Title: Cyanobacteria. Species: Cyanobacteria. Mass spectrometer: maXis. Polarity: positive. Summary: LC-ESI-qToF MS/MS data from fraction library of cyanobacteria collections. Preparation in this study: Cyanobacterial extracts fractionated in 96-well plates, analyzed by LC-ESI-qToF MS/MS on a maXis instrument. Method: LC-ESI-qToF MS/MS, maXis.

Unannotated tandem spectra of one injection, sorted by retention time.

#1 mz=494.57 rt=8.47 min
mass/charge   INTENSITY (%)
210.53        6
226.95        17
288.92        19
306.26        6
317.85        5
433.99        6
486.99        5
491.29        6
494.48        6
494.57        100

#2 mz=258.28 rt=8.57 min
mass/charge   INTENSITY (%)
133.10        5
187.66        7
190.99        6
214.91        5
234.98        4
241.16        5
256.26        16
258.16        5
258.24        5
258.28        100

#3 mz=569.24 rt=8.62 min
mass/charge   INTENSITY (%)
158.96        10
288.92        7
349.93        8
362.93        13
418.87        7
437.18        8
460.32        7
462.95        8
500.13        8
569.23        100

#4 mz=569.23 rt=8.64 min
mass/charge   INTENSITY (%)
226.95        6
276.36        4
322.17        4
362.92        9
371.25        4
430.91        4
564.55        4
566.46        4
569.23        100
569.33        7

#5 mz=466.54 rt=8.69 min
mass/charge   INTENSITY (%)
127.15        3
135.05        4
211.22        5
214.25        4
226.95        4
342.50        4
353.28        4
394.29        4
466.37        4
466.53        100

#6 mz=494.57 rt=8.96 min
mass/charge   INTENSITY (%)
158.96        7
216.06        4
220.93        4
226.95        10
288.92        11
337.96        4
356.90        5
397.86        4
492.54        6
494.56        100

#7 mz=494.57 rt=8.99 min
mass/charge   INTENSITY (%)
158.96        5
226.95        15
288.92        9
289.92        4
356.91        8
381.95        3
415.28        3
450.86        4
482.79        4
494.56        100

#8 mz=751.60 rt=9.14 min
mass/charge   INTENSITY (%)
184.07        100
185.07        17
226.95        24
709.38        62
710.38        50
711.39        29
712.38        21
713.38        14
749.49        14
751.60        74

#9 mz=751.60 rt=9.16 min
mass/charge   INTENSITY (%)
140.14        7
184.07        100
226.95        13
608.88        8
709.38        40
710.38        17
711.38        35
712.39        15
749.50        17
751.60        79

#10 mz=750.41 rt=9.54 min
mass/charge   INTENSITY (%)
184.07        35
185.07        7
226.95        6
709.38        100
710.38        45
711.38        67
711.45        6
712.38        19
713.38        14
750.42        6

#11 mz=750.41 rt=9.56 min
mass/charge   INTENSITY (%)
184.07        46
320.87        9
441.30        10
693.34        10
709.38        67
710.38        53
711.38        100
712.38        22
713.38        10
750.41        8

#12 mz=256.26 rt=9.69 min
mass/charge   INTENSITY (%)
87.72         3
113.06        3
136.03        2
183.17        3
190.90        3
195.91        3
232.66        3
237.82        3
256.26        100
256.30        5

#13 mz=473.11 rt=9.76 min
mass/charge   INTENSITY (%)
116.05        7
172.11        15
173.12        6
286.04        5
471.11        100
473.10        53

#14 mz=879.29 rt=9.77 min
mass/charge   INTENSITY (%)
158.97        20
172.11        16
272.02        10
288.03        16
471.11        100
472.11        33
473.10        84
474.10        24
475.09        17
578.82        9

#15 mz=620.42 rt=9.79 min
mass/charge   INTENSITY (%)
192.19        13
430.94        11
521.22        20
577.28        12
578.29        16
579.29        15
617.43        30
618.44        17
620.22        12
620.41        100

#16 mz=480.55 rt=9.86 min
mass/charge   INTENSITY (%)
177.11        4
256.30        3
262.05        4
321.46        3
330.18        3
417.81        3
439.13        7
474.26        4
478.52        5
480.55        100

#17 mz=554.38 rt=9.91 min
mass/charge   INTENSITY (%)
226.96        13
232.14        8
336.93        8
525.75        9
537.99        11
543.38        8
551.89        11
552.39        12
554.37        100
554.65        9

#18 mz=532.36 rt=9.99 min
mass/charge   INTENSITY (%)
166.09        9
226.95        34
232.13        9
318.80        12
362.92        14
402.27        9
464.82        10
529.88        14
532.36        100
532.51        15

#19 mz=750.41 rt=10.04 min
mass/charge   INTENSITY (%)
709.38        100
710.38        48
711.38        39
712.38        24
750.40        4

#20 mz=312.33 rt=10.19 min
mass/charge   INTENSITY (%)
149.07        7
184.88        7
218.89        7
242.92        7
243.95        8
272.30        7
273.14        8
288.11        7
312.28        7
312.33        100

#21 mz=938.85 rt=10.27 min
mass/charge   INTENSITY (%)
226.95        11
258.90        4
320.86        3
463.22        4
466.53        100
467.54        34
468.54        13
493.81        5
935.78        4
938.84        7

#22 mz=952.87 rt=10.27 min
mass/charge   INTENSITY (%)
83.26         7
226.95        17
467.53        7
480.55        100
480.63        9
481.55        19
482.55        15
570.88        8
629.74        7
753.26        7

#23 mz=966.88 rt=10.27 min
mass/charge   INTENSITY (%)
226.95        9
492.55        8
494.56        95
495.30        100
495.57        52
496.30        28
496.57        11
497.31        12
647.48        8
966.88        13

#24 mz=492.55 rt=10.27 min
mass/charge   INTENSITY (%)
249.06        38
270.31        46
361.20        22
461.31        34
466.41        27
473.31        43
474.31        28
489.82        39
492.55        100
492.64        29

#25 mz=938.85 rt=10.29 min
mass/charge   INTENSITY (%)
226.95        11
277.07        4
422.85        4
430.92        5
466.53        100
467.54        33
468.54        13
635.88        5
752.19        5
938.86        4

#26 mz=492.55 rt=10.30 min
mass/charge   INTENSITY (%)
216.92        27
242.28        81
268.30        42
270.32        31
319.24        39
361.19        39
377.87        37
406.91        37
436.63        30
492.55        100

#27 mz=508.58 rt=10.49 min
mass/charge   INTENSITY (%)
210.11        7
225.19        6
226.95        7
270.32        11
302.17        6
306.90        14
334.81        7
391.85        8
506.56        14
508.58        100

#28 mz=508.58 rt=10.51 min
mass/charge   INTENSITY (%)
73.15         8
209.06        7
226.95        8
306.89        17
371.16        9
479.51        8
506.57        14
508.50        9
508.54        33
508.58        100

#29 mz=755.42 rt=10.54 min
mass/charge   INTENSITY (%)
695.35        6
696.34        3
710.38        44
711.38        100
712.38        61
713.38        16
714.39        5

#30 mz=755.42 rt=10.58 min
mass/charge   INTENSITY (%)
655.32        3
695.35        7
710.38        39
711.38        100
712.38        48
713.39        18
714.39        3

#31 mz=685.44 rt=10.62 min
mass/charge   INTENSITY (%)
160.96        6
226.95        27
311.93        6
378.89        5
414.86        6
570.03        6
610.41        6
682.45        5
682.58        7
685.43        100

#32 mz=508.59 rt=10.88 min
mass/charge   INTENSITY (%)
159.96        6
173.12        6
210.11        6
226.95        11
306.90        13
410.88        7
415.81        6
464.52        7
506.56        26
508.58        100

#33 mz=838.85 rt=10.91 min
mass/charge   INTENSITY (%)
158.96        18
226.95        100
242.92        10
357.54        8
362.92        30
430.91        11
498.91        9
566.89        25
634.88        10
702.86        31

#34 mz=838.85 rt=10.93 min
mass/charge   INTENSITY (%)
158.97        38
226.95        100
291.12        11
362.92        38
430.91        59
498.90        15
566.89        72
634.87        28
702.86        49
838.83        14

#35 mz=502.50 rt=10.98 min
mass/charge   INTENSITY (%)
148.96        9
158.96        6
159.97        8
182.90        7
184.89        11
250.89        9
252.87        7
500.36        10
500.53        10
502.50        100

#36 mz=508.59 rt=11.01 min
mass/charge   INTENSITY (%)
158.96        8
256.31        8
431.96        8
441.30        22
456.83        7
475.31        7
498.87        8
506.57        23
508.58        100
508.81        8

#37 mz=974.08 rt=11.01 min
mass/charge   INTENSITY (%)
226.95        37
294.94        17
362.93        12
430.92        28
494.57        100
495.57        48
566.88        16
634.87        13
702.87        17
770.85        12

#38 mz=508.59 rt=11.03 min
mass/charge   INTENSITY (%)
129.18        6
226.95        8
256.30        7
262.90        7
268.30        7
441.30        11
506.56        17
506.83        6
508.29        6
508.58        100

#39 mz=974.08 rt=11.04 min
mass/charge   INTENSITY (%)
158.96        13
226.95        54
362.93        17
430.91        13
494.57        100
495.57        41
496.57        13
702.87        12
770.85        13
838.84        14

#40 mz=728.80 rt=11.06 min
mass/charge   INTENSITY (%)
94.27         12
226.95        18
320.86        13
456.84        17
525.83        13
592.82        20
660.80        13
685.44        100
686.43        69
687.44        16

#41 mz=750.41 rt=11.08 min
mass/charge   INTENSITY (%)
693.35        3
709.38        100
710.38        51
711.38        53
712.38        20
713.39        5

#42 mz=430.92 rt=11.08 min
mass/charge   INTENSITY (%)
49.91         8
90.98         7
158.97        25
189.08        5
226.95        100
227.96        9
294.94        11
302.19        6
362.83        7
431.22        6

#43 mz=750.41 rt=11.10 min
mass/charge   INTENSITY (%)
709.38        100
710.39        41
711.38        48
712.38        19
713.39        4

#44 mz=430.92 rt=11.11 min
mass/charge   INTENSITY (%)
158.96        26
159.97        9
226.95        100
227.01        7
227.95        7
228.96        7
362.93        13
420.26        9
428.23        8
431.28        7

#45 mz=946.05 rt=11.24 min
mass/charge   INTENSITY (%)
226.95        15
298.92        7
337.85        8
388.85        8
494.56        100
495.56        52
496.57        18
812.89        8
870.77        9
901.81        9

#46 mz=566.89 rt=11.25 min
mass/charge   INTENSITY (%)
158.96        21
226.95        87
227.96        15
227.98        6
294.94        24
362.92        100
363.93        16
430.91        47
564.65        6
566.62        18

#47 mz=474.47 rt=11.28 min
mass/charge   INTENSITY (%)
115.96        7
162.22        9
172.11        7
184.89        7
200.95        8
472.11        17
472.34        14
472.49        20
474.46        100
474.82        12

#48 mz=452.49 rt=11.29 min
mass/charge   INTENSITY (%)
133.98        5
146.12        5
188.99        5
228.23        14
256.26        8
257.27        5
316.81        5
352.82        5
403.78        5
452.48        100

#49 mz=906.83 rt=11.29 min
mass/charge   INTENSITY (%)
158.96        19
226.95        100
227.96        14
362.93        26
430.91        13
494.56        47
498.90        20
634.88        32
702.87        17
770.85        25

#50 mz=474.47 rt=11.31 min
mass/charge   INTENSITY (%)
243.94        6
298.91        5
341.05        7
471.33        6
472.11        16
472.33        12
472.48        15
474.28        6
474.46        100
474.81        6

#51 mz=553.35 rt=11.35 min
mass/charge   INTENSITY (%)
226.95        9
256.26        7
441.21        7
452.48        7
497.28        100
498.28        47
499.28        9
515.27        7
520.31        7
551.63        10

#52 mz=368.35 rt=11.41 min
mass/charge   INTENSITY (%)
72.38         5
174.06        6
282.31        78
283.32        15
309.33        8
312.32        5
326.34        46
327.34        10
368.35        100
368.42        10

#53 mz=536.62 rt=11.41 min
mass/charge   INTENSITY (%)
217.86        11
282.32        12
294.32        12
336.81        11
450.48        11
460.93        10
471.79        11
524.38        11
534.60        12
536.61        100

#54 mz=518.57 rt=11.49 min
mass/charge   INTENSITY (%)
317.90        24
357.20        25
389.04        27
441.29        27
514.55        26
515.35        36
516.37        53
518.33        50
518.51        29
518.56        100

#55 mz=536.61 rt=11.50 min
mass/charge   INTENSITY (%)
158.97        8
200.96        7
226.95        29
284.30        8
408.81        8
430.92        11
533.33        15
534.57        8
536.43        8
536.61        100

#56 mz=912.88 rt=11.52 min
mass/charge   INTENSITY (%)
79.28         12
200.96        11
226.95        19
309.11        14
362.93        16
494.57        100
495.57        37
496.57        19
645.72        11
708.98        11

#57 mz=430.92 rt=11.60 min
mass/charge   INTENSITY (%)
158.96        14
210.46        3
226.95        100
227.96        3
294.93        3
362.92        11
428.22        4
429.36        4

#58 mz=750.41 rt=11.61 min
mass/charge   INTENSITY (%)
226.95        12
494.56        7
695.34        6
709.38        100
710.38        47
711.38        54
712.38        15
713.38        5
747.86        5
750.41        9

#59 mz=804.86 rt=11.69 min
mass/charge   INTENSITY (%)
146.12        18
158.96        16
207.96        12
226.95        100
362.92        22
430.91        23
431.93        13
432.92        12
498.91        35
634.88        20

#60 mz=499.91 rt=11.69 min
mass/charge   INTENSITY (%)
158.96        17
184.89        8
186.89        7
226.95        100
227.96        8
294.94        10
362.93        37
496.57        72
497.32        7
497.57        31

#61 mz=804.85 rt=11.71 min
mass/charge   INTENSITY (%)
158.96        19
226.95        100
294.94        18
327.26        9
362.92        17
430.91        41
498.90        21
566.89        13
634.87        11
716.34        11

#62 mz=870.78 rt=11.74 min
mass/charge   INTENSITY (%)
106.15        12
158.96        24
226.95        100
362.12        12
430.91        24
498.91        12
566.89        32
634.86        14
702.86        14
868.59        11

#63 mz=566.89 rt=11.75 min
mass/charge   INTENSITY (%)
158.96        33
226.95        84
227.96        7
294.94        29
362.93        100
363.93        11
364.93        8
430.91        82
432.92        14
566.62        14

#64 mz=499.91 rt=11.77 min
mass/charge   INTENSITY (%)
111.12        8
158.96        18
184.89        8
226.95        100
228.95        9
362.92        23
430.92        12
496.57        63
497.35        8
497.57        38

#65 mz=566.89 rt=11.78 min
mass/charge   INTENSITY (%)
158.96        37
226.95        100
227.95        8
294.94        31
362.92        93
430.91        58
498.90        9
564.60        11
566.62        15
566.88        6

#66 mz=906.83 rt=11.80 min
mass/charge   INTENSITY (%)
158.96        16
200.96        14
226.95        100
362.92        31
430.92        22
441.31        13
494.56        17
634.88        34
702.86        30
770.85        25

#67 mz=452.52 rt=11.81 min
mass/charge   INTENSITY (%)
254.88        7
265.98        9
309.17        8
389.16        7
405.83        8
422.28        8
449.50        7
450.25        9
450.47        14
452.52        100

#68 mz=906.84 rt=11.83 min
mass/charge   INTENSITY (%)
158.96        12
167.11        11
226.95        100
362.92        35
494.57        12
566.90        10
634.87        27
702.86        30
770.84        31
906.84        9

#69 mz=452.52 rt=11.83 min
mass/charge   INTENSITY (%)
187.04        8
226.96        7
228.27        14
261.02        9
317.20        8
355.11        8
449.29        7
450.51        8
452.28        8
452.52        100

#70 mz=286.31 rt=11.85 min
mass/charge   INTENSITY (%)
87.60         5
107.96        5
216.92        6
261.90        5
268.30        5
270.07        6
284.33        14
286.18        6
286.27        5
286.31        100

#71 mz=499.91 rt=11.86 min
mass/charge   INTENSITY (%)
158.96        23
184.89        5
206.09        5
226.95        100
270.31        5
294.94        14
362.93        19
494.55        5
496.57        37
497.58        23

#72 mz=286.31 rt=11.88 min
mass/charge   INTENSITY (%)
114.10        5
154.08        6
182.90        5
192.48        6
217.04        6
262.89        7
267.09        5
284.30        13
284.33        9
286.31        100

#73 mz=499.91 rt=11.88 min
mass/charge   INTENSITY (%)
158.96        31
159.97        7
226.95        100
294.94        9
362.93        17
466.77        6
495.57        9
496.57        65
497.57        31
498.31        6

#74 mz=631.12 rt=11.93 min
mass/charge   INTENSITY (%)
158.96        13
226.95        100
294.93        16
362.92        57
430.91        50
498.90        14
566.88        13
628.50        24
631.11        50
631.43        22

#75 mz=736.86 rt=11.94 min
mass/charge   INTENSITY (%)
158.96        16
226.95        100
362.92        12
430.91        30
494.57        11
495.56        10
498.90        10
566.88        10
583.29        8
736.48        9

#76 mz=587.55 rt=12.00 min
mass/charge   INTENSITY (%)
226.95        19
227.95        10
321.87        7
396.85        8
535.23        8
584.36        7
584.61        8
585.45        7
587.41        9
587.55        100

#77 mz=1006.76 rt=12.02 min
mass/charge   INTENSITY (%)
174.96        13
226.95        100
227.95        14
362.93        25
494.56        14
549.29        13
634.88        16
702.86        32
706.84        13
906.88        17

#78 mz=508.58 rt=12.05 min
mass/charge   INTENSITY (%)
153.04        7
268.96        7
269.28        7
273.13        6
298.93        6
441.30        10
464.52        7
480.51        6
506.56        30
508.58        100

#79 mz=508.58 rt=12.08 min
mass/charge   INTENSITY (%)
174.01        8
181.10        9
240.27        8
277.19        8
464.51        11
478.24        9
489.80        8
505.54        12
506.57        28
508.58        100

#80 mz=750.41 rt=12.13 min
mass/charge   INTENSITY (%)
226.95        16
494.57        9
495.57        13
708.20        6
709.38        100
710.38        49
711.38        49
712.38        26
747.85        7
748.86        9

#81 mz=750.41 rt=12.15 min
mass/charge   INTENSITY (%)
158.96        15
226.95        23
362.93        14
430.92        14
495.57        12
685.44        10
709.38        100
710.38        38
711.38        19
712.38        31

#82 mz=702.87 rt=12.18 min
mass/charge   INTENSITY (%)
158.97        24
175.09        10
226.95        87
227.96        10
362.92        15
363.93        10
430.91        100
432.92        13
498.90        25
566.89        21

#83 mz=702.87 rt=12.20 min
mass/charge   INTENSITY (%)
158.96        36
226.95        100
227.96        14
294.94        14
362.93        46
430.91        100
494.56        12
498.90        31
566.89        18
702.89        11

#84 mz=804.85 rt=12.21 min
mass/charge   INTENSITY (%)
158.96        27
226.95        100
277.18        14
362.92        40
430.91        41
566.88        21
634.88        23
636.90        15
739.45        17
770.86        17

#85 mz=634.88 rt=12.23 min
mass/charge   INTENSITY (%)
144.10        9
158.96        64
226.95        100
362.93        79
363.93        11
430.91        66
431.91        19
432.91        15
498.90        10
499.90        9

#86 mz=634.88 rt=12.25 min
mass/charge   INTENSITY (%)
158.96        57
226.95        100
294.94        16
325.37        8
362.24        9
362.92        76
363.94        9
430.91        64
513.91        8
554.44        9

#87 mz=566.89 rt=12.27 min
mass/charge   INTENSITY (%)
158.96        34
226.95        100
227.95        10
294.94        29
362.92        79
363.92        14
430.91        68
431.92        8
564.59        7
566.62        7

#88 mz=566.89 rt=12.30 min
mass/charge   INTENSITY (%)
158.96        33
226.95        100
227.95        13
294.94        26
295.94        6
362.93        98
430.91        75
431.91        8
498.90        10
566.61        14

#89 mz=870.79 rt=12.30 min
mass/charge   INTENSITY (%)
158.96        30
226.95        100
362.93        18
430.91        33
494.56        13
498.89        15
535.24        16
566.89        15
566.95        15
868.74        16

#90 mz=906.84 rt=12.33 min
mass/charge   INTENSITY (%)
158.96        14
226.95        100
294.93        22
362.93        31
430.91        13
566.89        25
634.88        26
702.87        23
770.85        24
841.66        15

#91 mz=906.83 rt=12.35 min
mass/charge   INTENSITY (%)
158.96        13
226.95        100
227.96        14
362.93        27
430.91        18
494.57        17
566.89        15
634.88        35
770.85        22
838.85        12

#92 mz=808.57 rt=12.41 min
mass/charge   INTENSITY (%)
146.12        100
147.09        4
147.12        13
148.11        4
158.96        6
226.95        17
242.93        4
362.93        5
370.36        4
723.34        4

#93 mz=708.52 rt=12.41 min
mass/charge   INTENSITY (%)
226.95        17
439.20        33
440.20        19
494.56        18
495.26        54
496.27        25
551.33        51
663.46        100
705.46        17
708.51        58

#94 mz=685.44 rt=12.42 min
mass/charge   INTENSITY (%)
685.44        100

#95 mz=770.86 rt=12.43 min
mass/charge   INTENSITY (%)
108.08        10
158.96        20
226.95        100
362.93        11
430.91        14
498.90        23
566.88        9
634.88        11
702.86        6
770.87        7

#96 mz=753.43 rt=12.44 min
mass/charge   INTENSITY (%)
94.07         8
634.87        6
685.44        100
686.44        64
687.44        14
709.38        27
710.39        12
711.38        13
712.38        13
753.42        15

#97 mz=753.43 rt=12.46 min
mass/charge   INTENSITY (%)
226.95        8
430.91        7
685.44        100
686.44        35
687.45        11
709.38        19
710.38        7
711.38        19
712.38        6
753.42        9

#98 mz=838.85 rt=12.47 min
mass/charge   INTENSITY (%)
158.96        26
175.12        18
226.95        100
362.93        33
430.91        14
498.91        10
566.89        26
634.88        19
685.44        16
702.87        19

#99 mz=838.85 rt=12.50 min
mass/charge   INTENSITY (%)
158.97        11
226.95        100
362.93        24
430.91        42
498.90        16
566.89        69
634.87        24
702.86        57
703.88        11
770.85        12

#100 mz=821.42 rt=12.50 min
mass/charge   INTENSITY (%)
157.10        6
161.11        21
163.13        6
226.95        17
389.86        6
430.92        6
685.43        100
686.44        43
687.44        15
703.43        6

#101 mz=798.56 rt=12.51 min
mass/charge   INTENSITY (%)
133.07        13
136.11        100
137.11        17
158.96        10
226.95        17
362.92        12
392.89        13
430.91        13
685.43        51
686.43        18
